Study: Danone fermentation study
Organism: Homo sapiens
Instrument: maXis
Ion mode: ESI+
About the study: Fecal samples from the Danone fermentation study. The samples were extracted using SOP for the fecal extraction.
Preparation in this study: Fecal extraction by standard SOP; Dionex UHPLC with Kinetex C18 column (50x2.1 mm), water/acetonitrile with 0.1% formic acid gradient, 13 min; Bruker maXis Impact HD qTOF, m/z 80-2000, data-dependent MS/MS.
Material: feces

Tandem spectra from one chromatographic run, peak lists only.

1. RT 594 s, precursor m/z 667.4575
- Dominant (> 50 %): 667.4498
- Intermediate (10–50 %): 665.9567, 665.4594
- Minor (≤ 10 %): 175.1363, 215.1445, 612.4296, 621.4177, 117.0937, 365.1375, 647.7753

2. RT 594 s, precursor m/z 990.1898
- Dominant (> 50 %): 990.1882
- Intermediate (10–50 %): 988.6896, 987.7015, 987.1995, 986.6863
- Minor (≤ 10 %): 988.2095, 175.1315, 960.6320, 986.0910, 115.0753

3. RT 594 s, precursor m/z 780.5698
- Dominant (> 50 %): 438.2889, 467.3089, 117.0902, 525.3480, 409.2691, 505.3342, 496.3307, 583.3953, 325.2198, 737.5045

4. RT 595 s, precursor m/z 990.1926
- Dominant (> 50 %): 990.1891
- Intermediate (10–50 %): 988.6862, 987.7209
- Minor (≤ 10 %): 987.2206, 986.7009, 960.1450, 988.1964, 961.1592, 185.1270, 880.2632

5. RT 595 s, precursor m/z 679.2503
- Dominant (> 50 %): 365.1357
- Intermediate (10–50 %): 337.1048, 366.1398, 677.4099
- Minor (≤ 10 %): 338.1087, 367.1420

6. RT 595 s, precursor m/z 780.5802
- Dominant (> 50 %): 496.3270, 117.0913, 99.0800, 737.5029, 447.2907, 438.2901, 467.8089, 409.2699, 554.3699, 175.1329

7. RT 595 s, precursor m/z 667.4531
- Dominant (> 50 %): 667.4537
- Minor (≤ 10 %): 215.1459, 665.8052, 117.0910, 81.0308, 175.1323, 186.1230, 247.8264, 389.2446, 267.1731

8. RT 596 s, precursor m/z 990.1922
- Dominant (> 50 %): 990.1896
- Intermediate (10–50 %): 988.6762, 987.2114, 987.7071
- Minor (≤ 10 %): 988.2242, 986.1964, 986.7129, 986.6481, 233.1742, 81.0329

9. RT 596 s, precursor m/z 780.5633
- Dominant (> 50 %): 737.5007, 525.3535, 438.2849, 409.2708, 467.3112, 505.3347, 233.1738, 467.8080, 380.2473, 447.2944

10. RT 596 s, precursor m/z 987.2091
- Dominant (> 50 %): 987.2108
- Intermediate (10–50 %): 337.1015, 175.1378, 985.2314, 795.5380, 959.6407, 679.4714, 680.4741, 880.2437, 982.6135

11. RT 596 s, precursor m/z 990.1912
- Dominant (> 50 %): 990.1901
- Intermediate (10–50 %): 988.6699, 987.7105, 987.2089, 988.2018
- Minor (≤ 10 %): 986.7082, 902.6186, 117.0938, 175.1333, 911.6271

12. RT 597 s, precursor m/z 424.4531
- Dominant (> 50 %): 424.4495
- Intermediate (10–50 %): 90.9763, 366.1344, 422.2303, 120.0860, 241.1127, 391.3053, 162.9926, 258.8864
- Minor (≤ 10 %): 367.1470

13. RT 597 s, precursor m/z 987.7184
- Dominant (> 50 %): 987.7137, 986.2031, 984.7286
- Intermediate (10–50 %): 621.4190, 337.0998, 983.6441, 447.2903, 87.0440, 902.6229, 984.2207

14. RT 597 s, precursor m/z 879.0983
- Dominant (> 50 %): 879.1001
- Intermediate (10–50 %): 876.6212, 876.1183, 438.2899, 856.5978
- Minor (≤ 10 %): 874.6076, 583.3925, 876.9478, 429.2847, 496.8307

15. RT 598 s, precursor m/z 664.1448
- Dominant (> 50 %): 117.0905, 233.1743, 81.0329, 389.2487, 175.1306, 273.1868, 447.2967, 621.4102, 331.2108, 661.4596

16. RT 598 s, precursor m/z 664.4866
- Dominant (> 50 %): 81.0319, 117.0903
- Intermediate (10–50 %): 325.2180, 306.2057, 175.1331, 447.3032, 305.8724, 99.0813, 244.1657, 496.3295

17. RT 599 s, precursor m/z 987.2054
- Dominant (> 50 %): 987.2085
- Intermediate (10–50 %): 87.0427, 175.1301, 965.6598, 737.5023, 621.4149, 505.3301, 969.6783, 679.4634, 389.2448

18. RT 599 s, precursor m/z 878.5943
- Dominant (> 50 %): 878.5948
- Intermediate (10–50 %): 876.6168, 874.1094, 876.1161, 874.6106
- Minor (≤ 10 %): 875.0897, 827.0604, 157.1245, 856.5821, 81.0320

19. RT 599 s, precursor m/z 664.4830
- Dominant (> 50 %): 117.0910, 81.0322, 267.1783, 389.2540, 438.2870, 233.1747, 447.2923, 467.3134
- Intermediate (10–50 %): 621.4145, 306.2047

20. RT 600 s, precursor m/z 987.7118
- Dominant (> 50 %): 987.7088, 986.1864
- Intermediate (10–50 %): 87.0441, 679.4621, 984.7252, 795.5538, 447.2903, 117.0901, 985.2181, 621.4201

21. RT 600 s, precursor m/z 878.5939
- Dominant (> 50 %): 878.6006
- Intermediate (10–50 %): 876.1140, 876.6190, 856.1030
- Minor (≤ 10 %): 783.8627, 99.0792, 583.3904, 447.2937, 233.1729, 784.2165

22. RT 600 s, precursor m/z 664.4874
- Dominant (> 50 %): 447.2954, 267.1772, 215.1453, 389.2475, 186.1243, 117.0901, 305.8774, 409.7684, 302.2084, 99.0797

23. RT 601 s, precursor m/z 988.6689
- Dominant (> 50 %): 988.6685
- Intermediate (10–50 %): 986.6858, 986.1855, 87.0443
- Minor (≤ 10 %): 621.4200, 737.4974, 117.0917, 965.6689, 563.3833, 853.5833

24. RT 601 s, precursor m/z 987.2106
- Dominant (> 50 %): 987.2058
- Intermediate (10–50 %): 87.0449, 853.5894, 679.4532, 117.0901, 965.6627, 737.5074, 233.1776, 966.1630, 447.2940

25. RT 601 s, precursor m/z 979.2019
- Dominant (> 50 %): 175.1331, 87.0441, 115.0774
- Intermediate (10–50 %): 679.4727, 975.6685, 975.1711, 215.1468, 977.0255, 99.0817, 117.0883

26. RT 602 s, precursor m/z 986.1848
- Dominant (> 50 %): 986.1874, 87.0440
- Intermediate (10–50 %): 966.1644, 117.0916, 447.2922, 795.5386, 966.6609, 965.6660, 679.4571, 983.7043

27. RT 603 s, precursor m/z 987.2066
- Dominant (> 50 %): 987.2109
- Intermediate (10–50 %): 87.0447, 563.3797, 679.4638, 117.0917, 984.2123, 966.1608, 984.7148, 99.0799, 983.6993

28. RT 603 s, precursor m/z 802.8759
- Dominant (> 50 %): 802.8785
- Intermediate (10–50 %): 800.8821, 783.5411, 783.8764, 784.2158, 801.2217, 258.1631, 87.0437, 175.1301, 157.1240

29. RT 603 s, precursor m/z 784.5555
- Dominant (> 50 %): 784.5438
- Intermediate (10–50 %): 781.8863, 782.2267, 782.5567, 782.8913, 679.4626, 447.2890, 99.0808
- Minor (≤ 10 %): 175.1326, 621.4170

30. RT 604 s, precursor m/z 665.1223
- Dominant (> 50 %): 117.0910, 409.2703, 467.3116, 99.0798, 505.3363, 87.0436, 325.2170, 233.1743, 663.4711, 389.2561

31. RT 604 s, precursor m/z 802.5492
- Dominant (> 50 %): 802.5443
- Intermediate (10–50 %): 800.5602, 800.8873, 87.0432, 783.5438, 787.1912, 117.0908, 783.8717, 784.2136, 784.5519

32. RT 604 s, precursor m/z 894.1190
- Dominant (> 50 %): 894.1223
- Intermediate (10–50 %): 841.9279, 891.6484, 891.1504, 783.8805, 884.2697, 892.1609, 81.0680, 854.6001, 891.5423

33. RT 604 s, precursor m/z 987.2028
- Dominant (> 50 %): 987.2036
- Intermediate (10–50 %): 984.2146, 984.7351, 87.0445, 117.0903, 965.6493, 966.1580, 983.7157, 985.2158, 795.5349

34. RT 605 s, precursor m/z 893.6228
- Dominant (> 50 %): 893.6181
- Intermediate (10–50 %): 891.1480, 841.9211, 891.6541, 842.2628, 783.8805, 175.1326
- Minor (≤ 10 %): 889.7471, 87.0428, 81.0325

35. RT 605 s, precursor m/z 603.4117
- Dominant (> 50 %): 603.4080
- Minor (≤ 10 %): 365.1368, 99.0799, 601.5382, 206.1483, 250.2759, 601.4951, 601.4561, 557.7970, 306.8663

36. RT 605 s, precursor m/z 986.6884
- Dominant (> 50 %): 986.6823
- Intermediate (10–50 %): 87.0432, 966.1677, 621.4191, 965.6550, 505.3337, 389.2473, 853.5903, 737.5010, 679.4537

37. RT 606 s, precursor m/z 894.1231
- Dominant (> 50 %): 894.1243
- Intermediate (10–50 %): 891.1422, 891.6327, 87.0418, 892.1431, 841.9142, 842.2534, 814.5190, 175.1365, 890.7336

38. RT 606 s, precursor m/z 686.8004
- Dominant (> 50 %): 686.7997
- Intermediate (10–50 %): 667.7875, 667.4522, 668.1212, 684.4698, 684.8051, 186.1245, 244.1629, 685.1499, 117.0863

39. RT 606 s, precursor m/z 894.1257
- Dominant (> 50 %): 894.1221
- Intermediate (10–50 %): 891.1454, 841.5816, 157.1215, 890.3040, 891.6483, 99.0808, 841.9161
- Minor (≤ 10 %): 842.2473, 842.5641

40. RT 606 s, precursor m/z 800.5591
- Dominant (> 50 %): 800.5707, 87.0442
- Intermediate (10–50 %): 200.1206, 783.5394, 797.5363, 496.3118, 291.2191, 797.6720, 175.1284, 798.9440

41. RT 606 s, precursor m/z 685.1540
- Dominant (> 50 %): 367.1416, 667.7975, 685.1490, 337.1077, 365.1357, 366.1461, 313.1884, 515.3112, 683.4653, 683.5534

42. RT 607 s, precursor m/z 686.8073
- Dominant (> 50 %): 686.8022
- Intermediate (10–50 %): 667.7890, 667.4617, 685.1609, 115.0747, 117.0901, 683.4359, 371.2408, 668.1379, 683.1282

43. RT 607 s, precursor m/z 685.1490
- Dominant (> 50 %): 117.0916, 366.1322, 186.1273, 247.8360, 87.0455, 681.4824, 99.0799, 667.4688
- Intermediate (10–50 %): 445.2806, 683.4462

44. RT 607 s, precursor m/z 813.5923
- Dominant (> 50 %): 535.2686
- Intermediate (10–50 %): 536.2776, 534.2664, 812.0551, 811.8846, 337.1024, 447.2198, 507.2725, 115.0765
- Minor (≤ 10 %): 810.0753

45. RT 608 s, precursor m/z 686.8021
- Dominant (> 50 %): 686.8004
- Intermediate (10–50 %): 667.7901, 186.1233, 684.4727, 683.9518, 667.4579, 267.1784, 175.1301, 679.4653
- Minor (≤ 10 %): 81.0342

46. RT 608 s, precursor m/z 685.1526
- Dominant (> 50 %): 685.1480, 667.4534, 667.7877, 366.1418, 683.4526, 337.1029, 266.8328
- Intermediate (10–50 %): 243.1609, 175.1331, 677.4539

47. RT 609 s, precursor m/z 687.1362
- Dominant (> 50 %): 687.1384
- Intermediate (10–50 %): 685.4317, 117.0902, 175.1344
- Minor (≤ 10 %): 186.1237, 684.8004, 683.9594, 244.1663, 448.3051, 684.4620

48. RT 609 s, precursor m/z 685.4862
- Dominant (> 50 %): 117.0925, 679.4754, 233.1660, 244.1505, 409.2685, 325.2209
- Intermediate (10–50 %): 81.0300, 157.1113, 203.1283, 216.1548

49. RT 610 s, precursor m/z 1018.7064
- Dominant (> 50 %): 1018.7045
- Intermediate (10–50 %): 1015.7170, 1016.2058, 87.0429, 1016.7161
- Minor (≤ 10 %): 1015.2259, 337.1063, 989.6716, 255.1637, 990.2117

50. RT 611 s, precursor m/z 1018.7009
- Dominant (> 50 %): 1018.7023
- Intermediate (10–50 %): 1016.7213, 1015.7002, 1016.2254
- Minor (≤ 10 %): 1015.2263, 995.6918, 117.0901, 699.9762, 1015.1837, 337.0982

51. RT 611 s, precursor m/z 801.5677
- Dominant (> 50 %): 801.5672, 799.2290
- Intermediate (10–50 %): 99.0785, 88.0483, 783.5383, 800.0130, 101.0960, 475.2827, 799.5689, 203.1225

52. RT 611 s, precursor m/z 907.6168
- Dominant (> 50 %): 907.6158
- Intermediate (10–50 %): 905.1144, 905.6437, 884.6085, 903.5892
- Minor (≤ 10 %): 903.6326, 903.1492, 856.1208, 904.1247, 837.5620

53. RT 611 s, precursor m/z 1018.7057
- Dominant (> 50 %): 1018.7045
- Intermediate (10–50 %): 1016.2205, 1016.7222, 1015.7025
- Minor (≤ 10 %): 1015.2151, 87.0440, 995.1749, 783.8709, 994.6675, 1016.9114

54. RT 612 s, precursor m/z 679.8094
- Dominant (> 50 %): 365.1365, 337.1059
- Intermediate (10–50 %): 366.1408, 677.4097
- Minor (≤ 10 %): 338.1100, 677.1212, 175.1333, 367.1449, 186.1232, 676.7925

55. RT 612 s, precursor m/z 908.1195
- Dominant (> 50 %): 908.1220
- Intermediate (10–50 %): 905.6436, 905.1382, 903.6469, 884.6136
- Minor (≤ 10 %): 906.1599, 337.1053, 904.1054, 904.6354, 855.5957

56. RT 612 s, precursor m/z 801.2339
- Dominant (> 50 %): 801.2296, 87.0447, 117.0935
- Intermediate (10–50 %): 783.5367, 795.5333, 467.3035, 157.1055, 799.2032, 215.1397, 306.2039

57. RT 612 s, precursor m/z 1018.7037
- Dominant (> 50 %): 1018.7015
- Intermediate (10–50 %): 1016.7279, 1016.2232, 1015.2015, 1015.6977
- Minor (≤ 10 %): 994.6769, 1016.1457, 87.0458, 445.2768, 117.0917

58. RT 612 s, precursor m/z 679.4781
- Dominant (> 50 %): 365.1360
- Intermediate (10–50 %): 337.1044, 366.1418, 677.4146, 338.1073
- Minor (≤ 10 %): 87.0425, 677.1211, 676.7953, 81.0312, 117.0899

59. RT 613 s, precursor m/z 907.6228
- Dominant (> 50 %): 907.6185
- Intermediate (10–50 %): 905.6470, 905.1576, 903.6309, 904.6261, 157.1222, 903.1251, 904.7552
- Minor (≤ 10 %): 863.5724, 884.5958

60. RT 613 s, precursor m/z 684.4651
- Dominant (> 50 %): 117.0896, 87.0437, 175.1317, 684.4687, 215.1442, 366.1382, 325.2133, 267.1765, 186.1227, 244.1657

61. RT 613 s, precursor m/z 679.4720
- Dominant (> 50 %): 365.1355
- Intermediate (10–50 %): 337.1053, 366.1370, 677.4059, 338.1083
- Minor (≤ 10 %): 677.1163, 117.0899, 215.1465, 339.1037, 631.3954

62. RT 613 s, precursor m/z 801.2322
- Dominant (> 50 %): 801.2316
- Intermediate (10–50 %): 795.5483, 737.4993, 87.0451, 799.5242, 783.5366, 175.1330, 739.5063, 380.2490, 797.5416

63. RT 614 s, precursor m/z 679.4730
- Dominant (> 50 %): 365.1354, 337.1036
- Intermediate (10–50 %): 366.1375, 677.4090, 338.1058
- Minor (≤ 10 %): 367.1418, 305.8717, 87.0431, 563.3743, 495.2674

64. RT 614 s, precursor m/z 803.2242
- Dominant (> 50 %): 803.2223
- Intermediate (10–50 %): 801.5651, 800.5566, 800.8842, 801.2279
- Minor (≤ 10 %): 87.0425, 737.4966, 467.7998, 783.8760, 783.5284

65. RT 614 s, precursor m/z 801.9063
- Dominant (> 50 %): 801.9008, 799.9080, 87.0463, 795.5478
- Intermediate (10–50 %): 438.2912, 525.3531, 117.0924, 737.5004, 447.2874, 798.9105

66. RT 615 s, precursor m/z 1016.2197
- Dominant (> 50 %): 1016.2170, 87.0439
- Intermediate (10–50 %): 995.6866, 994.6732, 447.2932, 995.1577, 99.0782, 795.5474, 157.1174, 911.6302

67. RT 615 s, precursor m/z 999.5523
- Dominant (> 50 %): 337.1043
- Intermediate (10–50 %): 338.1076, 685.4344
- Minor (≤ 10 %): 686.4413, 339.1112, 340.1154

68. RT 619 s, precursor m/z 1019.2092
- Dominant (> 50 %): 1019.2049
- Intermediate (10–50 %): 1017.6834, 1016.7245
- Minor (≤ 10 %): 1016.2237, 1015.7099, 1017.2245, 87.0431, 1015.1909, 563.3729, 621.4153

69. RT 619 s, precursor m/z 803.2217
- Dominant (> 50 %): 803.2159
- Intermediate (10–50 %): 801.5642, 801.2352
- Minor (≤ 10 %): 800.5562, 800.8801, 496.3272, 87.0452, 737.5001, 563.3823, 679.4516

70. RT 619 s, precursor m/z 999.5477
- Dominant (> 50 %): 337.1030
- Intermediate (10–50 %): 338.1072, 685.4330
- Minor (≤ 10 %): 686.4366, 999.5457

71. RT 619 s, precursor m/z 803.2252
- Dominant (> 50 %): 803.2218
- Intermediate (10–50 %): 801.5677, 801.2296, 800.8977
- Minor (≤ 10 %): 186.1243, 175.1317, 117.0935, 389.2494, 447.2952, 612.4154

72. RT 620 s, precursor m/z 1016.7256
- Dominant (> 50 %): 1016.7251
- Intermediate (10–50 %): 87.0441, 1015.1958, 737.4971, 795.5362, 994.6794, 911.6251, 1013.7424, 447.2983, 621.4117

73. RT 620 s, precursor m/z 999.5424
- Dominant (> 50 %): 337.1041
- Intermediate (10–50 %): 685.4354, 338.1076
- Minor (≤ 10 %): 686.4375, 687.4395

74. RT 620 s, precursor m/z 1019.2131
- Dominant (> 50 %): 1019.2101
- Intermediate (10–50 %): 1017.6819, 1016.7294, 1016.2329
- Minor (≤ 10 %): 1015.7111, 1017.2449, 1015.2076, 995.1694, 87.0433, 389.2462

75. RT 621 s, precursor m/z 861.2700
- Dominant (> 50 %): 861.2661
- Intermediate (10–50 %): 859.2772, 859.6041, 803.2114, 803.5546, 583.3887, 117.0890, 858.6083
- Minor (≤ 10 %): 802.8839, 857.6458

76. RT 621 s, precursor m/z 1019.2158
- Dominant (> 50 %): 1019.2104
- Intermediate (10–50 %): 1017.6813, 1016.7328, 1016.2264
- Minor (≤ 10 %): 1017.2358, 1015.7082, 1015.2012, 737.5004, 563.3717, 795.5434

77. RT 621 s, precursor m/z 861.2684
- Dominant (> 50 %): 861.2662
- Intermediate (10–50 %): 803.2318, 859.6183, 859.2670, 803.5593, 858.9462, 859.5706, 804.2317, 802.8688, 99.0779

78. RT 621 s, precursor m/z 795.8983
- Dominant (> 50 %): 793.4932
- Intermediate (10–50 %): 233.1723, 87.0427, 793.5522, 157.1229, 467.3191, 505.3367, 496.8320, 447.2955, 389.2527

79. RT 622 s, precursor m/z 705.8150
- Dominant (> 50 %): 365.1349
- Intermediate (10–50 %): 366.1403, 705.8049, 687.4692, 686.7989, 687.1371
- Minor (≤ 10 %): 704.1647, 337.1032, 367.1408, 703.4978

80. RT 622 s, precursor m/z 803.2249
- Dominant (> 50 %): 803.2211
- Intermediate (10–50 %): 801.5673, 801.2306
- Minor (≤ 10 %): 117.0900, 800.5488, 438.2852, 800.8907, 795.5473, 157.1208, 737.5106

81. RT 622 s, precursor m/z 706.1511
- Dominant (> 50 %): 365.1360
- Intermediate (10–50 %): 706.1419, 366.1392, 687.4630, 687.1428
- Minor (≤ 10 %): 704.4714, 686.8038, 704.1507, 607.3836, 688.1570

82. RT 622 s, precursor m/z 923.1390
- Dominant (> 50 %): 923.1478, 919.2959
- Intermediate (10–50 %): 918.9742, 919.6393, 921.6166, 920.3162, 919.9676, 920.1750, 921.1502, 920.6399

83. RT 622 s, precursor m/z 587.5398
- Dominant (> 50 %): 283.2853, 132.9867, 337.1049, 585.4980, 166.9137, 186.1269, 380.7636, 556.8262, 585.2825, 576.4855

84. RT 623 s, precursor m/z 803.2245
- Dominant (> 50 %): 803.2214
- Intermediate (10–50 %): 801.5711, 801.2313
- Minor (≤ 10 %): 389.2524, 467.3122, 800.8876, 800.5750, 795.5441, 117.0900, 99.0790

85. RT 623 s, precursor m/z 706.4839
- Dominant (> 50 %): 365.1340
- Intermediate (10–50 %): 706.4758, 366.1374, 686.8014, 704.9694
- Minor (≤ 10 %): 687.8048, 687.4706, 81.0302, 337.1080, 87.0424

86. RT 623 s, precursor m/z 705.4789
- Dominant (> 50 %): 365.1353
- Intermediate (10–50 %): 705.4791, 366.1377, 687.1379
- Minor (≤ 10 %): 703.8339, 686.8077, 87.0419, 703.6535, 215.1454, 687.4720

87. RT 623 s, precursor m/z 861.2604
- Dominant (> 50 %): 861.2621
- Intermediate (10–50 %): 859.6129, 859.2720, 803.2178, 803.5612, 802.8810, 496.3306, 857.6427
- Minor (≤ 10 %): 337.1077, 467.8135

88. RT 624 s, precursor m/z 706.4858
- Dominant (> 50 %): 365.1363
- Intermediate (10–50 %): 706.4839, 686.8058, 704.4833, 366.1369
- Minor (≤ 10 %): 704.1573, 687.1437, 704.8148, 703.8057, 687.4540

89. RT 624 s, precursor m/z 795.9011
- Dominant (> 50 %): 793.4948
- Intermediate (10–50 %): 117.0915, 525.3544, 87.0438, 438.2859, 447.2916, 186.1216, 157.1202, 467.8119, 554.3696

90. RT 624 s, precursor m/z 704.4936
- Dominant (> 50 %): 365.1353
- Intermediate (10–50 %): 366.1377, 87.0440
- Minor (≤ 10 %): 702.4987, 686.8076, 365.0937, 157.1209, 621.4324, 117.0917, 701.1235

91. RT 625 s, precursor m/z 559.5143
- Dominant (> 50 %): 559.5165
- Minor (≤ 10 %): 87.0449, 557.4195, 203.1283, 515.3311, 516.3210, 226.9515, 457.2802, 556.3810, 401.3439

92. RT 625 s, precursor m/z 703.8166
- Dominant (> 50 %): 365.1358
- Intermediate (10–50 %): 87.0415, 699.9767, 703.8169, 366.1461, 505.3321, 99.0800, 700.4822
- Minor (≤ 10 %): 117.0917, 247.8313

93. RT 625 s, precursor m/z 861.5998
- Dominant (> 50 %): 861.5962
- Intermediate (10–50 %): 859.2744, 859.6083, 803.2150, 859.9421, 803.5526, 496.3370, 802.8766, 859.0868
- Minor (≤ 10 %): 583.3951

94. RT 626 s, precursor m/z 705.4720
- Dominant (> 50 %): 365.1356, 705.4678
- Intermediate (10–50 %): 703.8130, 366.1341, 117.0887, 87.0429
- Minor (≤ 10 %): 200.1221, 99.0811, 687.4757, 687.1318

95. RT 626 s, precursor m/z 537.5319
- Dominant (> 50 %): 282.2798
- Intermediate (10–50 %): 537.5372, 299.3054, 281.2947, 283.2819
- Minor (≤ 10 %): 300.3122, 284.2815, 159.8834

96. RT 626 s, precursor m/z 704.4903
- Dominant (> 50 %): 365.1348
- Intermediate (10–50 %): 87.0443, 366.1406, 686.7908
- Minor (≤ 10 %): 101.0953, 81.0303, 286.8563, 175.1339, 117.0894, 702.5223

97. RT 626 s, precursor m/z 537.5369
- Dominant (> 50 %): 282.2804, 537.5378
- Intermediate (10–50 %): 281.2957, 283.2830, 299.3076
- Minor (≤ 10 %): 300.3111, 254.2473, 284.2828

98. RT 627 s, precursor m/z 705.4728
- Dominant (> 50 %): 365.1384, 705.4716
- Intermediate (10–50 %): 366.1398, 87.0441, 703.8217
- Minor (≤ 10 %): 117.0923, 186.1248, 267.1802, 203.1277, 367.1423

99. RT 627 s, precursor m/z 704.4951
- Dominant (> 50 %): 365.1366
- Intermediate (10–50 %): 366.1410, 87.0451, 702.1669
- Minor (≤ 10 %): 81.0295, 175.1326, 117.0890, 702.5163, 467.8160, 583.3923

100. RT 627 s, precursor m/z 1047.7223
- Dominant (> 50 %): 1047.7150
- Intermediate (10–50 %): 1044.7391, 1044.2349, 1045.2416, 1045.7596
- Minor (≤ 10 %): 1024.2007, 87.0434, 1023.6865, 1018.1801, 505.3307
